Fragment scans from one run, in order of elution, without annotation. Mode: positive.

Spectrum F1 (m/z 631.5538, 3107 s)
ions <- data.frame(productMz = c(267.286, 268.221, 272.245, 289.235, 290.234, 345.307, 346.310, 347.303, 556.614, 613.648),
  h = c(18, 18, 16, 20, 23, 60, 100, 17, 18, 29))

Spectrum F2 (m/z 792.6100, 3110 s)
ions <- data.frame(productMz = c(183.948, 607.605, 609.489, 651.643, 732.893, 733.586, 734.602, 754.613, 755.693, 774.699),
  h = c(11, 8, 9, 4, 7, 67, 100, 7, 4, 8))

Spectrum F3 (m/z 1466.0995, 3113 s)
ions <- data.frame(productMz = c(732.615, 733.606, 734.576, 746.636, 747.653, 748.609, 916.643, 917.656, 1407.075),
  h = c(60, 100, 55, 9, 15, 8, 6, 4, 5))

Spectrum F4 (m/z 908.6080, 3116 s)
ions <- data.frame(productMz = c(282.970, 287.062, 649.701, 722.698, 754.725, 848.826, 849.664, 850.686, 890.808, 891.874),
  h = c(18, 17, 100, 11, 27, 10, 10, 10, 30, 14))

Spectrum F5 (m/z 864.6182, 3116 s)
ions <- data.frame(productMz = c(146.982, 184.073, 229.749, 256.262, 266.286, 284.294, 302.302, 522.523, 557.251, 653.548),
  h = c(13, 29, 6, 7, 10, 9, 8, 100, 7, 7))

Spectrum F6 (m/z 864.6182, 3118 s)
ions <- data.frame(productMz = c(522.567, 540.562, 653.709, 679.613, 702.613, 806.677, 846.724),
  h = c(11, 100, 5, 4, 13, 10, 6))

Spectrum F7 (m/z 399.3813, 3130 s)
ions <- data.frame(productMz = c(199.072, 255.189, 299.184, 381.443, 382.237),
  h = c(7, 7, 47, 100, 3))

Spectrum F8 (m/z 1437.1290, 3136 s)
ions <- data.frame(productMz = c(705.680, 719.642, 732.636, 746.671, 915.678, 916.516),
  h = c(68, 4, 95, 9, 100, 3))

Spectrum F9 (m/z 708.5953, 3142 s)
ions <- data.frame(productMz = c(184.073, 185.077, 186.078, 708.604),
  h = c(100, 34, 24, 10))

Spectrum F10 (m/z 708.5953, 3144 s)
ions <- data.frame(productMz = c(184.000, 184.993, 185.983, 186.988, 690.657),
  h = c(100, 41, 25, 3, 7))

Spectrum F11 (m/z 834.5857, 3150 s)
ions <- data.frame(productMz = c(183.987, 184.948, 185.976, 207.889, 627.665, 649.591, 736.643, 747.545),
  h = c(100, 26, 8, 8, 9, 47, 6, 18))

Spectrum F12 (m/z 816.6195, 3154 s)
ions <- data.frame(productMz = c(184.035, 629.646, 630.734, 631.714, 718.682, 756.557, 757.601, 758.681, 798.885, 799.752),
  h = c(21, 13, 24, 100, 17, 15, 39, 31, 19, 19))

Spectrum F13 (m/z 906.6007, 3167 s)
ions <- data.frame(productMz = c(429.265, 478.397, 526.385, 650.212, 846.545, 847.500, 848.534, 887.780, 888.851, 889.806),
  h = c(10, 12, 30, 30, 100, 14, 8, 18, 42, 8))

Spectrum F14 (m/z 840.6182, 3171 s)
ions <- data.frame(productMz = c(579.345, 629.649, 653.724, 654.650, 655.640, 699.685, 780.667, 781.654, 782.686, 822.734),
  h = c(13, 7, 10, 18, 100, 8, 5, 7, 66, 15))

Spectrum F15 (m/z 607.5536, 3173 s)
ions <- data.frame(productMz = c(247.216, 248.241, 249.243, 265.252, 266.232, 267.231, 268.243, 321.306, 322.300, 532.613),
  h = c(19, 21, 10, 100, 97, 51, 37, 21, 27, 25))

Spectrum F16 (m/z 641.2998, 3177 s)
ions <- data.frame(productMz = c(249.185, 267.192, 339.997, 622.114, 623.595, 624.316),
  h = c(6, 99, 42, 6, 29, 100))

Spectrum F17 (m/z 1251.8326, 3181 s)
ions <- data.frame(productMz = c(517.535, 520.340, 781.557, 809.781, 811.700, 989.632, 1085.091, 1191.877, 1234.017, 1242.686),
  h = c(20, 26, 46, 22, 23, 27, 29, 100, 60, 32))

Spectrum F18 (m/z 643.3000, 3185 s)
ions <- data.frame(productMz = c(267.249, 268.278, 269.237, 340.096, 341.211, 342.101, 624.518, 625.698, 626.340),
  h = c(59, 16, 26, 13, 7, 23, 9, 26, 100))

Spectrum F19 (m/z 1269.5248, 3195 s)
ions <- data.frame(productMz = c(732.504, 758.703, 759.737, 780.687, 781.627, 830.656, 1102.722, 1208.225, 1209.889, 1238.306),
  h = c(65, 93, 100, 76, 67, 98, 65, 64, 66, 77))

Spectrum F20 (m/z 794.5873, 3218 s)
ions <- data.frame(productMz = c(183.945, 184.949, 605.640, 607.648, 609.636, 653.737, 712.599, 735.535, 751.570, 776.525),
  h = c(100, 25, 8, 9, 15, 26, 44, 13, 8, 13))

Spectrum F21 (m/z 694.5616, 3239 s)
ions <- data.frame(productMz = c(184.073, 185.077, 186.077),
  h = c(100, 26, 11))

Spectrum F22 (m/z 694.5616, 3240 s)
ions <- data.frame(productMz = c(184.025, 185.021, 185.982),
  h = c(100, 27, 10))

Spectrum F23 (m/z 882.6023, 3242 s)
ions <- data.frame(productMz = c(227.195, 284.289, 311.311, 312.333, 541.670, 795.542, 796.596, 822.717, 823.735, 864.835),
  h = c(25, 20, 41, 35, 22, 100, 18, 81, 28, 42))

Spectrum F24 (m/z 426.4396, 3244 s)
ions <- data.frame(productMz = c(170.144, 268.326, 296.346, 356.402, 366.387, 368.443, 384.387, 396.478, 408.466, 409.461),
  h = c(17, 12, 40, 11, 9, 5, 6, 9, 100, 41))

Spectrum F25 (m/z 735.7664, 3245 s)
ions <- data.frame(productMz = c(184.073, 185.077, 186.077, 368.388),
  h = c(40, 10, 3, 100))

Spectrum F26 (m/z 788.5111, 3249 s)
ions <- data.frame(productMz = c(183.978, 603.570, 647.537, 665.571, 690.533, 729.540, 745.514),
  h = c(8, 62, 95, 6, 3, 6, 100))

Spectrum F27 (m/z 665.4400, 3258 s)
ions <- data.frame(productMz = c(471.456, 553.519, 605.660, 607.524, 608.594, 609.543, 630.791, 646.724, 647.663, 648.608),
  h = c(9, 11, 20, 33, 19, 67, 13, 9, 100, 16))

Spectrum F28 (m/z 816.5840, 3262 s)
ions <- data.frame(productMz = c(183.963, 506.388, 550.377, 605.662, 631.645, 675.693, 718.582, 756.576, 757.563, 773.568),
  h = c(100, 3, 16, 6, 33, 7, 3, 15, 22, 6))

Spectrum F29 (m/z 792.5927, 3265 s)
ions <- data.frame(productMz = c(183.980, 606.655, 607.604, 651.573),
  h = c(59, 5, 19, 100))

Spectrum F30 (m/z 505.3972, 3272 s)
ions <- data.frame(productMz = c(221.182, 431.384, 433.486, 445.442, 447.434, 449.477, 463.483, 487.488, 488.496, 497.349),
  h = c(6, 7, 15, 8, 8, 9, 5, 100, 37, 6))

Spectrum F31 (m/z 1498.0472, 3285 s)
ions <- data.frame(productMz = c(731.802, 732.603, 748.531, 749.639, 766.589, 767.644, 780.750, 915.797, 949.604, 950.726),
  h = c(34, 83, 16, 18, 100, 40, 27, 12, 40, 57))

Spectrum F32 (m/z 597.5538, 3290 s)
ions <- data.frame(productMz = c(283.186, 507.513, 537.355, 539.475, 541.408, 561.172, 567.960, 578.850, 579.586, 580.611),
  h = c(9, 13, 13, 22, 24, 11, 8, 22, 100, 43))

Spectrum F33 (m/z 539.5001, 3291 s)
ions <- data.frame(productMz = c(520.869, 521.616),
  h = c(6, 100))

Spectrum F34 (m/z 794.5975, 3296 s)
ions <- data.frame(productMz = c(184.006, 184.978, 553.412, 611.569, 735.586),
  h = c(100, 17, 5, 8, 36))

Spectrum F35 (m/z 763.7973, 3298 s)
ions <- data.frame(productMz = c(146.982, 184.073, 185.077, 186.078, 279.268, 382.404, 581.490, 705.483),
  h = c(17, 37, 8, 6, 4, 100, 4, 15))

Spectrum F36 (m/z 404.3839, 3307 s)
ions <- data.frame(productMz = c(111.052, 123.083, 135.004, 179.111, 342.426, 343.332, 344.291, 345.378, 386.434, 387.366),
  h = c(11, 10, 10, 10, 13, 100, 70, 14, 93, 33))

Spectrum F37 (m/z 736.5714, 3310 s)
ions <- data.frame(productMz = c(184.073, 185.077, 186.077),
  h = c(100, 26, 10))

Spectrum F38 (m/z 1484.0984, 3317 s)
ions <- data.frame(productMz = c(718.636, 726.738, 732.722, 742.746, 744.774, 768.832, 774.934, 783.665, 925.708, 1427.215),
  h = c(100, 38, 32, 28, 99, 64, 12, 18, 12, 20))

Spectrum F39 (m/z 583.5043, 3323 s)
ions <- data.frame(productMz = c(201.148, 203.155, 261.275, 269.237, 271.239, 277.290, 279.280, 285.241, 491.577, 565.611),
  h = c(6, 8, 7, 18, 7, 7, 100, 16, 17, 32))

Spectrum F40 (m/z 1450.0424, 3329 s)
ions <- data.frame(productMz = c(361.236, 362.276, 364.242, 365.268, 584.588, 724.529, 725.588, 726.563, 947.856, 948.821),
  h = c(12, 8, 32, 19, 9, 75, 100, 59, 23, 25))

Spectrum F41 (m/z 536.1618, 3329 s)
ions <- data.frame(productMz = c(147.066, 149.045, 221.084, 223.064, 281.051, 299.061, 326.966, 341.018, 344.976, 415.037),
  h = c(19, 46, 14, 9, 100, 59, 17, 15, 17, 36))

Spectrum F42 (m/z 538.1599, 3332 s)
ions <- data.frame(productMz = c(147.065, 149.045, 281.051, 282.051, 283.048, 299.061, 300.062, 301.059, 343.015, 417.034),
  h = c(30, 69, 96, 48, 100, 50, 23, 58, 23, 86))

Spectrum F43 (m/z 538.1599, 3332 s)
ions <- data.frame(productMz = c(281.100, 282.090, 283.095, 504.330, 505.219, 521.134),
  h = c(11, 6, 14, 5, 45, 100))

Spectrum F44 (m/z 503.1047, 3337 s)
ions <- data.frame(productMz = c(147.065, 149.045, 221.084, 281.051, 299.061, 326.965, 341.017, 344.976, 359.028, 415.036),
  h = c(40, 92, 28, 100, 57, 33, 25, 33, 15, 53))

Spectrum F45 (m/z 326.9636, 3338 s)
ions <- data.frame(productMz = c(174.896, 250.978, 253.210, 256.217, 267.052, 291.217, 308.307, 309.290, 310.243, 313.196),
  h = c(56, 100, 18, 18, 82, 18, 51, 19, 52, 20))

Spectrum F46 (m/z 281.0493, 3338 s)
ions <- data.frame(productMz = c(127.909, 142.151, 225.224, 245.232, 246.281, 262.303, 263.300, 264.243, 265.015, 267.066),
  h = c(7, 4, 5, 28, 40, 5, 100, 68, 10, 13))

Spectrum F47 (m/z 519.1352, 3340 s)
ions <- data.frame(productMz = c(147.065, 149.045, 221.084, 223.063, 281.051, 299.061, 326.965, 341.018, 344.976, 415.036),
  h = c(21, 53, 12, 8, 100, 62, 20, 17, 22, 22))

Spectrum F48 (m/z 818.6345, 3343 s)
ions <- data.frame(productMz = c(183.994, 552.368, 633.587, 677.505, 720.607, 758.810, 759.615, 760.646),
  h = c(87, 5, 19, 9, 3, 10, 55, 100))

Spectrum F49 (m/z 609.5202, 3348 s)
ions <- data.frame(productMz = c(269.161, 279.229, 285.196, 287.191, 305.252, 311.323, 355.153, 517.565, 590.748, 591.570),
  h = c(10, 100, 9, 10, 42, 9, 8, 9, 10, 44))

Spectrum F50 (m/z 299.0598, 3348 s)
ions <- data.frame(productMz = c(114.139, 190.218, 195.815, 234.210, 238.154, 250.970, 272.946, 280.842),
  h = c(86, 72, 92, 80, 100, 82, 97, 85))

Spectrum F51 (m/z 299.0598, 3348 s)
ions <- data.frame(productMz = c(199.053, 238.265, 239.184, 240.213, 253.175, 257.174, 263.251, 281.267, 283.110, 289.694),
  h = c(28, 12, 20, 18, 68, 19, 47, 100, 20, 14))

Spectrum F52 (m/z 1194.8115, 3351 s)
ions <- data.frame(productMz = c(563.275, 619.348, 675.435, 729.256, 731.484, 784.565, 785.418, 840.780, 841.461, 897.512),
  h = c(19, 28, 49, 80, 72, 27, 100, 32, 93, 49))

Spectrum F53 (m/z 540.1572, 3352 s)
ions <- data.frame(productMz = c(149.045, 151.041, 281.050, 282.051, 283.048, 284.048, 285.045, 301.059, 303.056, 419.032),
  h = c(55, 36, 28, 28, 100, 37, 39, 57, 25, 44))

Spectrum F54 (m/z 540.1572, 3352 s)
ions <- data.frame(productMz = c(283.023, 284.029, 285.014, 506.261, 507.169, 521.521, 523.082),
  h = c(10, 4, 5, 3, 38, 5, 100))

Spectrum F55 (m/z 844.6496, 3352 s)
ions <- data.frame(productMz = c(97.100, 124.999, 146.982, 163.110, 184.073, 205.127, 219.174, 220.177, 555.255, 736.915),
  h = c(6, 8, 28, 6, 100, 5, 61, 28, 5, 5))

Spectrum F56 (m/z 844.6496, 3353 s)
ions <- data.frame(productMz = c(184.004, 626.395, 659.751, 661.574, 784.587, 785.594, 786.640, 826.768),
  h = c(8, 4, 15, 6, 20, 100, 76, 6))

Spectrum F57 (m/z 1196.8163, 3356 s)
ions <- data.frame(productMz = c(219.174, 563.227, 564.229, 565.233, 620.293, 621.294, 676.354, 677.358, 732.417, 733.420),
  h = c(54, 65, 100, 48, 60, 34, 69, 44, 70, 63))

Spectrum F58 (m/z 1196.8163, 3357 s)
ions <- data.frame(productMz = c(730.388, 731.439, 732.533, 733.529, 785.699, 786.554, 787.468, 842.456, 843.451, 899.466),
  h = c(74, 68, 60, 50, 54, 99, 74, 100, 98, 63))

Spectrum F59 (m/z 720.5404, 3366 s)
ions <- data.frame(productMz = c(184.073, 185.077, 186.077, 578.519, 579.524),
  h = c(100, 15, 6, 3, 20))

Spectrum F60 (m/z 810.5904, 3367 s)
ions <- data.frame(productMz = c(125.000, 146.982, 184.073, 604.539, 605.541, 625.517, 626.519, 627.524, 750.513),
  h = c(3, 32, 100, 12, 4, 3, 20, 7, 4))

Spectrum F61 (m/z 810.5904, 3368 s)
ions <- data.frame(productMz = c(184.069, 625.828, 626.708, 627.682, 750.572, 751.435),
  h = c(9, 4, 17, 5, 100, 29))

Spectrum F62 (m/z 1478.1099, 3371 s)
ions <- data.frame(productMz = c(692.728, 718.595, 732.777, 744.755, 760.641, 761.752, 786.655, 901.929, 943.901, 1419.267),
  h = c(13, 100, 11, 10, 76, 6, 19, 6, 6, 13))

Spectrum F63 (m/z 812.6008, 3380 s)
ions <- data.frame(productMz = c(183.991, 184.936, 207.901, 627.595, 725.500, 751.635, 752.593, 753.599),
  h = c(100, 17, 4, 3, 4, 3, 15, 4))

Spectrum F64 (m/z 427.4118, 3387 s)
ions <- data.frame(productMz = c(105.048, 111.044, 128.015, 129.054, 135.020, 149.132, 185.118, 198.830, 203.130, 403.909),
  h = c(37, 100, 43, 46, 38, 45, 92, 38, 44, 38))

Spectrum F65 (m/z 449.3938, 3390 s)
ions <- data.frame(productMz = c(141.062, 142.095, 184.112, 289.121, 290.148, 291.132, 309.315, 395.405, 413.364, 431.441),
  h = c(20, 11, 13, 10, 13, 21, 13, 13, 24, 100))

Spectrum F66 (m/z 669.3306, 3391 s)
ions <- data.frame(productMz = c(277.292, 295.286, 340.011, 650.372, 652.231),
  h = c(13, 100, 38, 4, 89))

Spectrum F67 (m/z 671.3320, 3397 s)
ions <- data.frame(productMz = c(277.295, 295.291, 296.323, 297.362, 340.081, 341.031, 342.031, 652.814, 654.276),
  h = c(10, 55, 24, 32, 10, 8, 17, 5, 100))

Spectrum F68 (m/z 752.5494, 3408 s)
ions <- data.frame(productMz = c(363.325, 364.286, 365.278, 389.652, 390.306, 392.320, 393.307, 394.302, 611.602, 734.606),
  h = c(31, 9, 10, 7, 100, 12, 15, 8, 12, 19))

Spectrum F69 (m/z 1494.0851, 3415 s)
ions <- data.frame(productMz = c(627.654, 718.656, 719.692, 720.723, 734.689, 760.716, 768.651, 774.718, 775.721, 776.776),
  h = c(32, 49, 100, 52, 67, 56, 60, 85, 92, 62))

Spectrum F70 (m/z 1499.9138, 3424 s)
ions <- data.frame(productMz = c(146.982, 184.073, 379.066, 577.538, 599.500, 681.477, 723.495, 913.189, 1326.627, 1499.911),
  h = c(13, 100, 6, 6, 12, 18, 8, 6, 6, 24))

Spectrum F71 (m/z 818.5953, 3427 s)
ions <- data.frame(productMz = c(184.039, 508.479, 550.443, 633.695, 676.700, 677.689, 758.736, 759.669, 774.593, 775.656),
  h = c(100, 3, 15, 21, 6, 8, 15, 78, 6, 9))

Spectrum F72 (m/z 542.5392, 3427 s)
ions <- data.frame(productMz = c(256.263, 257.266, 266.283, 267.287, 268.290, 284.294, 285.298, 286.301, 506.520, 524.530),
  h = c(7, 12, 13, 19, 10, 18, 29, 18, 7, 100))

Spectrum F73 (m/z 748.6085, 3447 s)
ions <- data.frame(productMz = c(184.073, 185.077, 186.077),
  h = c(100, 25, 11))

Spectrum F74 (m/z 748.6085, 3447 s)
ions <- data.frame(productMz = c(183.999, 184.979, 185.982, 705.562),
  h = c(100, 22, 6, 15))

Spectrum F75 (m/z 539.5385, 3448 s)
ions <- data.frame(productMz = c(254.321, 282.332, 283.307, 284.299, 299.362, 300.348, 301.328, 310.365, 520.610, 521.624),
  h = c(3, 100, 34, 4, 19, 28, 7, 5, 12, 8))

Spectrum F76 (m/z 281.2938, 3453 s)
ions <- data.frame(productMz = c(123.047, 135.074, 137.074, 143.124, 179.161, 245.212, 246.250, 263.262, 264.222, 265.217),
  h = c(6, 5, 8, 6, 6, 9, 43, 24, 100, 42))

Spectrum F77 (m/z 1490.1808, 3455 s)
ions <- data.frame(productMz = c(744.671, 745.693, 746.690, 747.639, 758.693, 759.665, 760.708, 761.717, 927.666, 928.730),
  h = c(60, 62, 100, 86, 12, 12, 12, 10, 7, 8))

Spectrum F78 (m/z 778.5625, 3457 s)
ions <- data.frame(productMz = c(385.315, 386.302, 387.273, 389.323, 390.289, 392.328, 393.313, 394.313, 759.585, 760.603),
  h = c(23, 39, 27, 32, 80, 77, 100, 50, 20, 56))

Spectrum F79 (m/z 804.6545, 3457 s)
ions <- data.frame(productMz = c(95.085, 109.101, 146.982, 184.073, 185.077, 186.078, 605.549, 649.516, 663.531, 745.516),
  h = c(5, 5, 10, 100, 19, 12, 44, 10, 6, 8))

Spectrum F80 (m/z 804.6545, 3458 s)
ions <- data.frame(productMz = c(605.581, 619.604, 635.652, 745.568, 746.690),
  h = c(100, 11, 5, 12, 23))

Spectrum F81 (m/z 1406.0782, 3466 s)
ions <- data.frame(productMz = c(339.268, 364.262, 365.260, 561.550, 562.569, 702.677, 703.630, 704.596, 925.863, 926.823),
  h = c(16, 47, 28, 11, 15, 67, 100, 57, 28, 30))

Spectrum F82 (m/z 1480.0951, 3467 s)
ions <- data.frame(productMz = c(720.645, 733.671, 734.655, 746.686, 747.662, 748.720, 760.745, 777.650, 778.722, 1335.008),
  h = c(48, 36, 76, 100, 66, 56, 54, 22, 26, 20))

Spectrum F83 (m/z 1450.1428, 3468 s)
ions <- data.frame(productMz = c(724.623, 746.653, 747.693, 748.683, 970.003, 970.988),
  h = c(3, 59, 100, 69, 4, 4))

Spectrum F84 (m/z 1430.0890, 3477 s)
ions <- data.frame(productMz = c(109.100, 121.101, 135.117, 265.254, 279.269, 311.256, 339.289, 340.292, 364.261, 390.276),
  h = c(4, 6, 4, 4, 4, 4, 100, 37, 10, 9))

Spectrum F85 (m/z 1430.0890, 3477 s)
ions <- data.frame(productMz = c(339.251, 364.223, 390.245, 391.251, 702.543, 703.571, 728.555, 729.575, 950.839, 951.814),
  h = c(25, 24, 48, 18, 62, 51, 100, 90, 29, 56))

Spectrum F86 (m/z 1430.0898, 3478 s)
ions <- data.frame(productMz = c(339.331, 364.301, 390.328, 561.627, 587.651, 702.625, 710.818, 727.925, 728.702, 950.850),
  h = c(21, 19, 41, 10, 15, 63, 5, 11, 100, 45))

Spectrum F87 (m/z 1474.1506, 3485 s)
ions <- data.frame(productMz = c(631.002, 746.626, 768.762, 772.578, 994.981, 1414.614, 1416.887, 1456.270),
  h = c(3, 41, 4, 100, 21, 4, 3, 5))

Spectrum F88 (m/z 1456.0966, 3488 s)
ions <- data.frame(productMz = c(339.287, 390.304, 392.323, 587.616, 704.731, 728.602, 752.706, 753.659, 754.654, 976.762),
  h = c(12, 32, 11, 13, 10, 100, 22, 18, 12, 28))

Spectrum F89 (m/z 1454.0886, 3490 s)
ions <- data.frame(productMz = c(361.259, 364.250, 392.296, 561.573, 611.553, 702.591, 734.578, 752.556, 952.826, 974.921),
  h = c(8, 10, 28, 7, 9, 36, 4, 100, 16, 14))

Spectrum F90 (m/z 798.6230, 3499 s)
ions <- data.frame(productMz = c(183.969, 184.915, 738.581, 755.541),
  h = c(100, 19, 6, 4))

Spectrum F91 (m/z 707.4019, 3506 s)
ions <- data.frame(productMz = c(183.959, 321.985, 333.349, 351.332, 561.674, 583.665, 587.627, 609.663, 688.799, 690.231),
  h = c(8, 33, 26, 100, 4, 6, 7, 13, 6, 47))

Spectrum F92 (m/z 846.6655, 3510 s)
ions <- data.frame(productMz = c(125.000, 146.981, 184.073, 283.262),
  h = c(4, 8, 100, 3))

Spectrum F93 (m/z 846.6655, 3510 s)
ions <- data.frame(productMz = c(184.030, 661.792, 663.688, 786.645, 787.685, 788.731, 828.819),
  h = c(14, 25, 4, 15, 100, 36, 6))

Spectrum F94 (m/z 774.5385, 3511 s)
ions <- data.frame(productMz = c(184.011, 185.002, 185.998, 414.295, 481.306, 633.606, 651.618, 731.562),
  h = c(87, 14, 3, 9, 5, 17, 8, 100))

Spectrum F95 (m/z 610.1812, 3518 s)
ions <- data.frame(productMz = c(149.045, 221.085, 239.095, 266.999, 281.052, 285.010, 299.062, 355.070, 356.071, 400.985),
  h = c(45, 72, 18, 48, 50, 69, 29, 100, 25, 37))

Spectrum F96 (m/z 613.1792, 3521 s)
ions <- data.frame(productMz = c(149.045, 221.084, 222.085, 223.080, 283.048, 355.070, 356.070, 357.067, 358.068, 403.982),
  h = c(25, 37, 23, 19, 18, 45, 80, 100, 83, 18))

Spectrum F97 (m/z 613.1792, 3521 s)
ions <- data.frame(productMz = c(221.097, 222.103, 283.123, 355.193, 356.194, 357.150, 358.103, 373.177, 579.141, 580.211),
  h = c(5, 4, 5, 47, 66, 100, 63, 5, 4, 8))

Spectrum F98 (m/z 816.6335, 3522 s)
ions <- data.frame(productMz = c(184.031, 185.012, 186.024, 693.520, 757.662, 773.576),
  h = c(100, 24, 9, 4, 25, 7))

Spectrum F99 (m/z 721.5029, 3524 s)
ions <- data.frame(productMz = c(183.973, 184.989, 364.304, 580.590, 581.668, 599.574, 663.465, 664.533, 681.528, 705.595),
  h = c(100, 14, 6, 15, 6, 6, 22, 7, 14, 6))

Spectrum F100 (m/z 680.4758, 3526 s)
ions <- data.frame(productMz = c(662.901, 663.587),
  h = c(13, 100))

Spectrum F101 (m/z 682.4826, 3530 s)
ions <- data.frame(productMz = c(297.370, 311.314, 355.876, 537.587, 538.552, 562.653, 584.698, 663.896, 664.593, 665.605),
  h = c(59, 47, 10, 10, 9, 20, 30, 14, 35, 100))

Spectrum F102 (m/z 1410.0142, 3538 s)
ions <- data.frame(productMz = c(605.897, 635.688, 747.426, 789.107, 791.777, 810.700, 966.698, 1349.481, 1351.277, 1392.235),
  h = c(89, 47, 100, 42, 54, 32, 33, 42, 35, 85))

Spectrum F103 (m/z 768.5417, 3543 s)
ions <- data.frame(productMz = c(120.966, 146.982, 164.008, 184.073, 605.550, 606.553, 627.531, 628.535, 709.513, 725.508),
  h = c(49, 12, 100, 26, 89, 14, 94, 14, 21, 21))

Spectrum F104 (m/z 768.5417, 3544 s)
ions <- data.frame(productMz = c(163.964, 605.663, 627.639, 645.666, 686.551, 708.805, 709.612, 725.565, 726.175),
  h = c(4, 3, 50, 5, 8, 7, 53, 100, 3))

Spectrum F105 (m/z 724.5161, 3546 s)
ions <- data.frame(productMz = c(361.325, 364.310, 386.308, 577.681, 599.623, 600.661, 664.751, 665.654, 681.574, 706.750),
  h = c(21, 72, 8, 11, 29, 38, 5, 6, 100, 16))

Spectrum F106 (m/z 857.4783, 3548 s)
ions <- data.frame(productMz = c(116.968, 184.073, 195.036, 770.476),
  h = c(29, 32, 100, 8))

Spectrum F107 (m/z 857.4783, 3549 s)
ions <- data.frame(productMz = c(184.052, 194.982, 195.801, 769.511, 770.675, 772.721, 797.677, 798.741, 838.788, 839.859),
  h = c(8, 100, 4, 8, 18, 6, 12, 7, 5, 13))

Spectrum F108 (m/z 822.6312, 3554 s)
ions <- data.frame(productMz = c(184.015, 184.892, 681.671, 762.680, 763.632, 804.570),
  h = c(100, 3, 26, 3, 16, 4))

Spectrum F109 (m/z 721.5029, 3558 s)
ions <- data.frame(productMz = c(184.073, 185.076),
  h = c(100, 12))

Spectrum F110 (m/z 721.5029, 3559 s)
ions <- data.frame(productMz = c(183.964, 185.022, 580.615, 597.599, 606.724, 623.656, 663.479, 702.754, 703.689),
  h = c(100, 13, 7, 9, 5, 7, 4, 3, 4))

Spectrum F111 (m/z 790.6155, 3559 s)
ions <- data.frame(productMz = c(184.006, 184.973, 185.988, 406.309, 605.607, 790.627),
  h = c(100, 22, 7, 8, 68, 20))

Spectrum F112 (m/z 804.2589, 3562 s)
ions <- data.frame(productMz = c(142.122, 164.008, 184.073, 185.077, 359.257, 387.289, 392.291, 413.304, 662.551, 760.528),
  h = c(5, 7, 100, 12, 16, 12, 7, 28, 6, 14))

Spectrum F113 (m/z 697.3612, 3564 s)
ions <- data.frame(productMz = c(305.332, 323.331, 340.081, 680.289),
  h = c(21, 100, 31, 57))

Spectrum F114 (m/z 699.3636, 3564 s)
ions <- data.frame(productMz = c(305.305, 307.370, 323.310, 324.327, 325.351, 340.043, 341.029, 342.028, 681.717, 682.486),
  h = c(18, 8, 100, 46, 50, 19, 12, 25, 38, 98))

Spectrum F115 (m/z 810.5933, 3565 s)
ions <- data.frame(productMz = c(146.982, 184.073, 467.253, 605.550, 606.552, 627.531, 628.535, 751.523, 752.528, 810.600),
  h = c(100, 39, 5, 47, 8, 80, 13, 26, 5, 10))

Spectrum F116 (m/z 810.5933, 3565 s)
ions <- data.frame(productMz = c(627.688, 751.027, 751.648),
  h = c(20, 11, 100))

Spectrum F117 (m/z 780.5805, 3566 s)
ions <- data.frame(productMz = c(387.318, 388.337, 389.334, 392.346, 393.320, 394.316, 418.334, 639.657, 721.575, 762.652),
  h = c(21, 33, 21, 79, 100, 43, 56, 79, 43, 39))

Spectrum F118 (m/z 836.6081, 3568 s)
ions <- data.frame(productMz = c(146.982, 184.073, 207.998, 467.253, 631.565, 653.546, 777.538),
  h = c(100, 44, 4, 5, 53, 92, 21))

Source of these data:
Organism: Homo sapiens
Mass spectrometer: LTQ Orbitrap Velos
Sample: material: Calu-3 2B4 cells; treatment: MERS-CoV delta35 mutant infection; method: lipidomics, positive mode; time: 18 hours
Dataset: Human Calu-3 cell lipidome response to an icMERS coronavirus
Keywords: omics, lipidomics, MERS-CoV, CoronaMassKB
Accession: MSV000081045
